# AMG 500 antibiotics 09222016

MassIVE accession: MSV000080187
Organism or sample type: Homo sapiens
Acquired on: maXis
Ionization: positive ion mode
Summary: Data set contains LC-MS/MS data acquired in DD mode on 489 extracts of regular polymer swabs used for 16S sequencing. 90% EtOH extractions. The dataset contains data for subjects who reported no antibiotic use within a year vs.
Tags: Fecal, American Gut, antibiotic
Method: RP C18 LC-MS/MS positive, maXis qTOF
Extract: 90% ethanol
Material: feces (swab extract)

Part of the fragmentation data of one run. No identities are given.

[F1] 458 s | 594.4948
m/z	abundance
81.068	1
85.103	2
125.094	1
126.098	2
133.159	1
143.082	2
145.102	1
159.118	1
160.049	2
177.114	3
183.073	1
205.154	2
219.167	2
225.157	1
295.220	1
310.310	2
311.296	25
312.299	3
325.306	3
339.328	100
340.330	20
341.331	3
383.351	2
534.412	1
577.473	9
591.375	1
591.423	3
594.497	4

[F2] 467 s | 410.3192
m/z	abundance
81.072	9
83.084	5
93.073	7
104.058	5
107.090	7
109.100	8
117.069	8
121.100	9
123.121	7
135.082	7
145.103	6
149.065	5
150.061	8
151.077	100
152.082	8
159.080	7
164.085	7
174.138	6
189.091	18
190.105	7
191.109	17
203.107	9
205.123	6
231.129	5
273.189	7
302.303	6
408.303	13
410.323	42

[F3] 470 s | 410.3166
m/z	abundance
79.057	22
81.073	27
83.089	18
109.104	27
111.119	22
123.081	24
137.062	14
138.138	17
149.130	17
151.074	51
162.065	14
163.076	15
163.112	19
177.092	31
177.161	14
188.078	23
190.097	34
191.108	60
191.183	17
192.111	15
203.174	18
205.101	14
205.126	28
217.117	22
360.019	14
408.337	28
408.373	18
410.316	100

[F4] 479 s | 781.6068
m/z	abundance
83.085	2
87.046	2
89.061	7
93.071	1
95.087	3
98.986	1
109.078	1
117.092	3
121.080	1
133.087	12
149.130	1
155.050	1
157.121	1
177.114	4
283.267	1
293.217	1
309.288	2
311.299	2
327.199	1
349.258	1
367.358	100
368.363	17
369.361	4
411.384	2
485.468	1
499.443	2
779.526	2
779.631	1

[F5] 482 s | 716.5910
m/z	abundance
76.039	2
95.085	4
107.085	3
115.083	3
117.092	5
128.073	2
131.088	3
145.096	2
147.114	3
161.138	4
203.178	2
204.157	3
215.180	4
255.233	14
256.237	3
283.265	100
284.267	23
311.298	12
312.298	6
341.285	5
342.287	3
414.311	3
416.317	31
417.318	10
696.589	5
713.513	24
714.436	3
714.530	11

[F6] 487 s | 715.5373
m/z	abundance
88.050	1
97.102	1
98.986	2
117.094	2
133.089	1
141.129	1
231.215	1
255.231	6
278.226	1
283.265	39
284.268	4
285.269	1
299.257	1
306.278	1
311.294	5
312.300	2
323.275	2
341.288	1
355.277	1
367.361	3
368.367	4
369.359	1
375.194	1
416.321	1
696.599	1
712.601	1
713.525	4
715.536	100

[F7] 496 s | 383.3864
m/z	abundance
81.084	14
83.095	9
87.041	17
95.103	9
97.079	26
97.115	19
98.085	14
109.082	41
109.118	13
116.075	15
119.103	12
125.153	11
141.179	11
152.085	9
157.125	14
164.136	9
171.200	10
173.116	9
173.165	12
189.159	10
205.115	9
205.212	10
313.300	9
323.325	11
340.404	41
349.395	8
381.376	26
383.388	100

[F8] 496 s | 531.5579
m/z	abundance
77.029	5
79.023	2
81.093	4
83.108	2
87.015	2
97.130	12
105.031	100
111.147	5
123.045	25
125.044	3
177.068	3
211.209	2
241.287	4
272.856	2
273.267	11
274.268	2
291.279	19
292.292	2
339.418	2
345.307	32
346.309	9
347.306	3
363.323	3
482.578	6
485.590	2
528.544	2
529.853	2
531.555	23

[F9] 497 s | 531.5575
m/z	abundance
77.028	5
83.112	2
87.018	3
97.096	1
97.129	9
105.031	100
106.035	3
107.032	2
111.132	2
111.149	5
123.047	19
125.042	1
125.168	4
145.143	2
158.157	2
159.061	2
241.284	5
272.331	2
273.263	11
291.283	4
345.306	26
346.311	4
363.315	2
482.562	3
528.583	2
529.592	3
529.630	2
531.556	11

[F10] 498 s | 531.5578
m/z	abundance
77.028	5
83.111	5
89.032	2
97.129	10
105.031	100
107.029	4
111.149	6
116.884	2
117.107	2
123.045	20
135.156	2
173.184	2
177.074	3
243.775	2
273.264	15
274.271	4
291.278	10
345.307	22
346.312	3
363.322	4
384.829	2
482.570	4
483.578	2
513.548	2
528.592	6
528.650	2
529.589	2
531.563	11

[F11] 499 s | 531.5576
m/z	abundance
77.028	4
83.113	4
97.096	3
97.131	8
105.031	100
106.033	10
109.133	3
111.148	11
119.117	4
123.047	33
123.151	4
128.105	3
147.090	3
156.144	3
157.148	3
205.253	3
272.332	4
273.265	16
291.284	6
311.382	3
345.307	38
482.582	3
483.566	4
492.597	5
528.574	3
528.702	3
529.603	4
531.555	26

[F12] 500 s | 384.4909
m/z	abundance
81.093	7
83.111	5
93.094	7
95.117	14
97.094	15
97.131	17
100.103	6
101.089	6
108.124	7
121.099	100
133.137	7
147.122	4
151.185	9
162.171	6
170.143	7
201.185	11
204.202	6
223.269	5
247.284	9
257.126	12
262.328	6
284.196	8
299.351	5
321.329	7
324.367	4
365.418	9
382.338	5
382.428	5

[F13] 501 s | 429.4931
m/z	abundance
107.118	3
109.133	3
135.120	3
137.134	4
149.140	6
151.119	3
163.157	18
165.138	74
166.143	6
173.144	2
173.182	3
175.160	3
176.131	2
177.141	6
179.157	3
191.160	9
204.171	3
205.181	11
219.201	7
233.216	5
247.237	4
261.257	5
275.282	3
303.317	4
373.412	3
401.453	3
411.476	3
429.494	100

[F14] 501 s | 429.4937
m/z	abundance
95.112	3
109.134	3
121.137	3
131.123	3
135.118	3
137.135	5
149.139	8
159.163	2
163.158	15
165.137	76
166.141	7
177.141	8
177.177	3
187.166	2
191.161	6
201.185	5
203.165	3
205.180	11
219.201	7
233.215	3
261.259	2
275.277	4
289.295	7
303.318	2
317.338	4
331.358	3
411.482	3
429.493	100

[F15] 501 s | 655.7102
m/z	abundance
81.095	4
83.110	5
88.066	4
95.113	9
97.129	8
106.081	32
111.152	4
116.069	8
117.126	4
121.137	8
145.102	38
233.295	8
251.309	24
280.342	32
298.364	5
308.344	100
309.349	23
311.386	4
326.362	16
330.355	17
395.400	15
396.406	8
413.416	38
414.419	9
431.437	9
637.692	23
638.696	6
655.717	5

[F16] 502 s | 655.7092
m/z	abundance
81.094	4
83.111	4
106.080	31
109.133	3
121.136	4
145.101	26
163.116	5
233.293	10
251.308	15
252.310	6
280.340	19
283.343	5
298.358	5
308.345	100
309.350	21
326.359	25
327.361	6
330.358	15
387.397	4
395.403	22
396.406	8
413.417	35
414.421	8
415.419	4
431.433	7
637.688	27
638.694	12
655.711	7

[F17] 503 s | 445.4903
m/z	abundance
81.094	26
83.111	46
93.102	12
95.112	29
97.130	18
99.009	13
109.130	13
111.150	16
119.122	11
130.114	20
133.135	10
137.175	11
139.117	39
143.124	14
149.065	100
165.134	22
165.215	13
175.122	12
176.122	11
177.139	20
188.135	11
217.184	13
245.234	10
259.249	15
347.429	10
400.449	11
417.487	14
443.452	24

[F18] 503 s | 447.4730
m/z	abundance
81.093	20
83.108	20
84.114	12
97.129	18
99.014	59
99.134	14
109.131	13
121.135	35
131.124	13
135.155	20
139.116	35
149.065	100
149.180	15
150.070	17
151.190	20
161.087	12
161.179	16
163.195	16
165.107	20
177.178	13
178.129	15
188.137	14
189.125	19
205.145	13
288.177	12
417.485	14
445.367	19
445.475	72

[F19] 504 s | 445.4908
m/z	abundance
81.096	88
93.097	36
109.133	37
111.148	66
121.058	31
135.156	37
139.114	90
149.066	100
149.179	46
155.187	31
161.085	27
161.173	29
163.105	27
163.199	50
165.103	43
165.140	62
179.233	33
189.120	40
194.184	38
205.251	27
259.242	28
274.237	30
280.311	37
319.319	31
341.297	34
389.314	27
399.476	41
443.454	58

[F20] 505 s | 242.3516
m/z	abundance
123.148	100
129.106	43
240.289	100

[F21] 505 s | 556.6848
m/z	abundance
95.111	10
97.093	7
109.136	6
115.074	6
123.152	7
124.124	9
133.137	16
134.137	7
141.072	7
142.119	9
157.169	8
165.135	6
171.171	6
211.163	6
223.215	7
250.239	6
268.337	10
283.343	7
286.349	10
292.322	7
312.376	14
336.342	7
520.653	16
538.669	100
539.681	12
540.673	7
554.601	8
556.683	30

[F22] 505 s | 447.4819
m/z	abundance
81.091	17
83.109	9
84.111	9
93.063	10
93.096	18
95.117	18
97.135	15
99.012	66
107.116	14
109.133	14
117.031	9
119.118	16
139.113	44
143.131	21
149.066	100
151.121	12
163.178	9
164.110	11
177.130	12
205.255	13
207.207	10
228.198	9
233.297	10
243.285	12
291.194	10
417.499	13
429.504	10
445.474	62

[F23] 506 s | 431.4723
m/z	abundance
81.093	6
99.013	100
111.148	2
117.027	10
123.153	3
137.101	3
149.138	3
151.119	11
157.144	2
163.157	4
165.099	5
165.137	34
166.143	3
167.117	19
177.139	2
179.121	3
179.156	2
187.166	2
191.159	6
192.163	2
205.179	3
207.161	4
219.201	3
233.221	3
317.338	2
413.458	2
429.494	29
431.473	41

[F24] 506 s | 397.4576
m/z	abundance
83.111	7
93.095	7
95.115	8
97.093	33
97.128	12
98.093	7
101.122	7
105.100	6
107.120	8
109.095	42
110.097	6
133.124	8
133.140	13
149.182	7
151.193	9
163.155	6
184.188	6
187.166	5
189.159	5
192.231	5
214.230	5
215.209	6
266.745	7
313.332	6
336.187	5
379.435	6
395.444	16
397.456	100

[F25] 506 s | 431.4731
m/z	abundance
99.013	100
109.133	2
117.028	11
123.115	2
123.152	3
135.119	4
137.136	3
151.118	12
163.155	9
165.137	28
166.139	2
167.117	18
175.161	3
177.141	7
178.139	2
179.160	3
191.162	6
193.139	6
205.184	5
205.213	2
207.162	2
221.179	3
283.344	2
303.309	2
413.457	4
429.450	2
429.494	31
431.472	38

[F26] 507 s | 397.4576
m/z	abundance
81.094	7
95.083	4
97.094	21
107.116	3
109.098	21
110.100	4
119.087	5
121.137	7
123.118	3
123.152	3
131.121	7
133.137	6
134.136	8
148.164	5
161.181	4
179.181	3
185.174	5
189.215	4
201.128	3
205.213	3
215.218	3
271.278	4
299.314	5
313.334	4
379.443	5
395.454	9
395.472	10
397.457	100

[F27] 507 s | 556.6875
m/z	abundance
83.110	19
84.114	7
95.116	5
97.095	6
97.128	15
111.146	6
117.098	6
124.122	7
143.124	5
156.140	5
158.145	8
197.195	6
232.178	6
237.242	6
246.289	6
283.341	7
340.414	7
341.413	8
375.452	7
520.658	22
536.661	15
538.609	11
538.672	100
539.673	37
540.675	17
553.705	6
554.599	14
556.686	60

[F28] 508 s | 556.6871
m/z	abundance
81.094	19
83.109	13
91.084	9
93.097	24
109.132	21
111.147	10
119.120	10
121.137	14
123.150	11
124.124	10
135.154	26
151.190	10
163.158	11
170.159	12
177.219	9
189.217	8
193.154	8
246.270	9
286.353	11
315.379	8
519.920	8
520.662	37
521.667	13
538.674	100
539.564	9
539.677	31
554.595	17
556.688	82

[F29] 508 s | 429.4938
m/z	abundance
93.097	12
95.113	12
121.135	11
128.097	9
133.140	11
135.116	15
137.098	15
139.116	13
151.119	19
152.129	11
159.124	11
159.162	11
163.158	21
165.137	80
167.118	52
171.168	9
175.158	11
189.186	9
191.160	20
193.145	10
202.187	10
205.178	13
219.197	15
303.315	10
413.444	11
427.427	11
427.526	18
429.495	100

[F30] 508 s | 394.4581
m/z	abundance
83.074	1
95.113	1
96.115	1
97.097	1
109.098	6
109.131	1
119.108	1
134.135	33
135.140	4
149.145	2
159.161	1
161.178	1
164.200	1
165.208	1
170.158	1
209.174	1
213.225	1
227.265	1
236.207	1
241.269	2
250.233	2
271.284	2
322.349	3
322.945	1
323.354	4
338.388	1
362.758	1
394.457	100

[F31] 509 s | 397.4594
m/z	abundance
81.094	11
83.110	3
94.106	3
95.113	11
97.094	21
97.128	3
109.095	16
111.147	5
119.121	4
123.115	5
123.155	5
125.167	9
134.136	8
135.140	3
135.155	7
163.196	3
185.182	3
191.201	3
219.245	3
227.216	3
267.287	3
324.349	7
379.441	5
380.448	3
394.453	6
395.409	4
395.461	85
397.459	100

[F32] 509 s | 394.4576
m/z	abundance
77.061	1
87.072	1
97.096	3
109.097	3
109.132	1
110.101	2
119.107	1
120.115	2
127.922	1
129.106	3
132.119	2
134.135	33
135.158	2
147.123	2
162.177	1
172.168	2
189.179	1
211.205	1
225.278	1
251.240	2
296.315	2
322.347	2
323.351	12
324.356	2
365.687	2
370.259	1
392.433	2
394.458	100

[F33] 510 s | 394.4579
m/z	abundance
81.095	1
83.076	1
83.105	1
93.098	1
95.111	2
97.093	2
109.098	1
121.134	2
133.121	1
134.135	26
135.140	1
145.146	2
150.069	1
151.189	2
159.161	1
161.175	1
169.150	1
195.162	1
199.207	2
233.285	1
287.325	1
295.310	1
307.315	1
322.341	2
323.350	4
337.369	2
392.441	3
394.458	100

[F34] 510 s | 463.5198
m/z	abundance
77.027	2
81.094	4
83.108	2
93.100	2
99.013	100
99.044	2
101.015	1
117.027	17
119.124	3
129.125	2
135.161	2
149.064	4
150.073	3
176.125	2
197.175	1
227.266	2
228.273	1
237.225	2
249.307	2
265.233	2
287.279	2
303.098	2
311.382	6
355.164	2
427.478	2
431.502	2
460.503	3
461.511	11

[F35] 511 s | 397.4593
m/z	abundance
81.092	4
83.074	3
83.110	4
95.071	4
95.112	5
97.094	17
107.118	3
109.097	26
119.122	5
123.152	5
134.131	6
135.139	3
173.180	9
177.220	3
178.225	4
183.139	4
197.099	3
204.212	3
229.242	3
239.243	3
251.235	4
289.336	3
317.338	3
327.360	6
377.369	3
379.438	5
395.460	70
397.458	100

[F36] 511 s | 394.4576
m/z	abundance
83.114	5
86.120	4
95.116	3
109.094	2
109.136	2
110.100	4
134.135	24
135.137	2
137.178	3
152.147	3
165.214	3
179.194	4
185.192	6
215.252	2
227.273	4
231.234	2
239.249	3
241.259	3
271.309	2
293.316	3
308.326	4
322.341	11
323.349	7
332.362	4
350.361	3
354.819	3
392.328	2
394.456	100

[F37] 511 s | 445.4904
m/z	abundance
81.094	66
83.112	37
84.116	23
93.095	17
97.090	19
97.131	24
112.150	18
119.122	23
121.132	25
136.128	37
139.116	47
149.075	26
149.183	53
151.123	24
163.128	20
163.194	38
165.100	49
165.129	19
181.125	19
203.234	26
219.198	20
264.270	20
323.393	19
345.080	18
417.489	51
429.477	19
443.447	23
445.485	100

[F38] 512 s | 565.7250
m/z	abundance
81.093	5
91.082	6
117.126	7
119.081	6
121.100	5
131.121	10
142.119	7
147.125	10
153.168	7
161.180	6
167.130	7
171.165	6
175.199	9
179.194	7
189.185	6
191.138	6
253.268	7
292.318	6
309.273	7
375.433	5
521.650	6
536.618	8
545.656	9
547.623	7
548.553	5
562.656	13
563.527	9
565.725	100

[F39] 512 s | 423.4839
m/z	abundance
81.092	6
87.066	7
101.022	6
107.119	5
109.097	6
109.135	5
119.122	16
121.135	8
123.151	13
131.087	5
131.121	6
135.149	6
137.173	13
160.172	7
174.154	7
175.162	7
175.190	11
177.165	6
187.166	6
220.271	6
227.256	8
247.196	7
283.347	8
284.346	6
288.245	5
408.488	5
421.465	41
423.482	100

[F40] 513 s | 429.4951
m/z	abundance
89.085	8
93.099	16
95.114	28
102.122	10
134.110	9
159.122	8
165.139	100
165.211	9
167.124	23
176.112	8
177.140	13
187.208	18
189.183	12
191.161	24
203.165	15
204.169	9
205.177	13
219.200	14
221.196	8
261.298	11
263.856	9
289.297	12
335.708	11
360.389	8
402.450	8
414.464	9
427.511	56
429.493	79

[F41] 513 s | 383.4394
m/z	abundance
81.094	11
93.096	4
97.098	4
97.130	4
105.100	10
109.098	4
109.129	4
121.131	5
133.106	6
133.140	11
135.157	8
145.150	5
157.146	4
161.142	6
162.177	4
163.159	6
173.150	5
174.153	5
175.162	9
187.172	6
215.204	4
247.313	9
259.319	4
352.864	4
365.427	6
381.339	4
381.467	8
383.439	100

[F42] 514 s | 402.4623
m/z	abundance
83.115	3
96.116	2
97.125	2
106.103	2
108.094	2
110.104	3
111.151	3
121.095	5
123.080	3
131.122	3
136.091	23
137.099	63
138.109	13
149.138	3
150.110	3
151.117	6
159.122	2
162.112	3
163.118	8
177.139	24
190.126	2
191.164	5
201.223	2
219.205	2
220.213	3
300.248	3
400.478	16
402.463	100

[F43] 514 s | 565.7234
m/z	abundance
77.991	4
95.112	7
97.132	6
105.098	4
109.134	6
117.124	4
133.121	5
137.160	6
142.135	4
154.920	5
158.037	4
204.236	5
205.213	5
237.187	5
261.241	5
284.356	7
309.863	5
310.350	5
371.334	4
422.449	4
450.528	4
520.656	7
526.634	5
547.697	5
550.668	9
562.649	11
563.624	5
565.724	100

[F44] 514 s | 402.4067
m/z	abundance
77.051	2
97.116	3
108.074	3
109.078	4
121.082	4
136.071	12
137.080	54
137.151	2
138.060	2
138.087	16
139.095	3
147.134	2
149.081	3
149.121	3
150.091	4
161.083	3
162.087	2
163.101	5
177.118	27
178.122	5
191.136	5
192.136	2
206.163	3
304.360	3
313.196	2
358.348	2
400.427	5
402.407	100

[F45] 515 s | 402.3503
m/z	abundance
83.014	1
83.087	1
84.095	1
107.046	1
108.059	3
109.063	1
121.064	4
123.046	2
124.053	2
136.054	14
137.061	40
138.069	15
139.073	1
141.074	1
146.094	1
149.097	6
150.072	2
159.084	2
161.097	1
162.072	2
163.077	4
177.092	20
178.096	2
191.113	3
360.295	1
400.323	2
400.370	5
402.352	100

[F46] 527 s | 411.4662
m/z	abundance
81.091	6
91.079	5
95.072	3
95.111	6
97.091	39
98.095	4
107.112	4
109.094	35
110.095	6
119.115	8
121.096	5
135.151	8
147.158	4
149.138	3
149.174	4
161.138	3
162.132	3
163.188	3
177.210	5
185.174	3
194.247	3
205.217	3
221.279	4
287.298	3
313.332	12
409.447	4
409.485	3
411.464	100

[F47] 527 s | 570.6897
m/z	abundance
81.093	5
83.109	8
93.096	3
95.109	8
96.082	2
97.130	3
101.086	2
111.148	3
123.151	2
135.155	2
177.210	3
268.332	6
272.322	2
282.349	4
283.351	3
286.347	3
300.365	3
328.372	2
510.618	6
534.663	15
535.660	8
552.675	100
553.471	3
553.678	30
554.680	8
567.747	3
568.587	2
570.693	60

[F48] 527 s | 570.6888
m/z	abundance
80.079	2
81.089	3
83.110	4
93.094	2
95.111	9
97.127	8
109.130	6
149.171	3
153.107	2
177.210	5
212.253	2
254.287	2
282.351	3
283.356	2
286.346	4
300.368	2
302.378	5
310.350	3
326.393	2
510.618	4
534.664	14
535.655	3
536.661	2
552.674	100
553.676	16
554.675	5
567.598	2
570.694	50

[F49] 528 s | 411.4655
m/z	abundance
79.075	2
81.090	2
83.072	3
83.108	4
95.073	2
95.109	3
97.090	31
97.127	6
107.114	2
109.092	28
109.129	4
110.098	4
123.112	9
131.118	2
137.170	3
147.154	2
199.202	2
201.213	2
215.231	2
217.213	3
229.211	2
273.292	4
299.314	3
313.332	7
327.353	2
393.450	2
409.453	4
411.465	100

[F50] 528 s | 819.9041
m/z	abundance
81.094	3
97.091	11
99.010	70
108.113	2
109.093	11
117.026	3
117.121	8
123.111	2
137.168	2
147.158	2
149.171	4
161.176	2
166.170	2
173.172	3
175.177	6
234.240	3
267.240	13
268.240	3
283.337	5
291.291	3
385.442	100
386.445	24
387.447	6
435.468	23
436.469	6
654.759	3
815.814	13
816.814	6

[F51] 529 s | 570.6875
m/z	abundance
81.093	5
85.087	3
95.109	6
97.088	4
97.128	7
109.128	10
119.116	6
135.120	4
251.302	6
268.327	4
282.351	6
283.353	6
285.319	3
286.349	6
300.372	7
311.371	4
510.612	4
511.616	5
534.653	20
535.654	3
550.675	5
552.673	100
553.679	30
554.670	9
567.567	4
567.721	5
568.708	6
570.684	56
